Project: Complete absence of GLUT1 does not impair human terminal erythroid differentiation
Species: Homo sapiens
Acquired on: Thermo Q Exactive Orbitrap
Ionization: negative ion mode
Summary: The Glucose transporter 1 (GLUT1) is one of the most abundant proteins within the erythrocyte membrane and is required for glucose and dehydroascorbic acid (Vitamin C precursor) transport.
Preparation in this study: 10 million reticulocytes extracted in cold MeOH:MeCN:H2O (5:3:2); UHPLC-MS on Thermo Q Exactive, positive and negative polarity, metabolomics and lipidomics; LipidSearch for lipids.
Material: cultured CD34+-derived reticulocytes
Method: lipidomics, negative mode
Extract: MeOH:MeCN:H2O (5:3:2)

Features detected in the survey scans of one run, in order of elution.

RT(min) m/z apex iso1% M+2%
2.70 171.8844 1.1e5 - -
2.70 491.3197 1.0e5 - -
2.70 950.5982 8.5e4 - -
2.70 494.3594 7.7e4 - -
2.70 878.5744 4.2e4 75 -
2.70 933.5357 4.1e4 - -
2.70 286.1661 4.0e4 - -
2.70 258.9004 3.8e4 - -
2.70 910.5997 3.8e4 - -
2.70 703.4560 3.6e4 - -
2.70 234.1576 3.0e4 - -
2.70 522.3563 2.6e4 - -
2.71 562.3515 1.9e5 - -
2.71 856.4982 1.2e5 60 -
2.71 775.5610 1.2e5 - -
2.71 804.5398 6.3e4 - -
2.71 774.5516 4.0e4 - -
2.71 935.5512 3.8e4 - -
2.71 748.4771 3.5e4 - -
2.71 564.3674 3.5e4 - -
2.71 532.3409 3.3e4 - -
2.71 864.5982 3.1e4 - -
2.71 853.5095 2.8e4 - -
2.71 125.0707 2.4e4 - -
2.71 165.8364 1.9e4 - -
2.72 750.4935 1.6e5 38 -
2.72 622.4092 1.6e5 35 -
2.72 620.3935 8.1e4 - -
2.72 761.5454 7.7e4 - -
2.72 415.3067 6.7e4 - -
2.72 902.5740 1.9e4 - -
2.73 505.3360 1.7e5 30 -
2.73 495.3694 1.3e5 - -
2.73 605.4066 1.1e5 44 -
2.73 709.4318 7.9e4 49 -
2.73 299.0264 7.6e4 - -
2.73 834.5506 6.3e4 - -
2.73 979.6319 3.5e4 - -
2.73 295.2645 2.8e4 - -
2.73 940.5933 2.2e4 - -
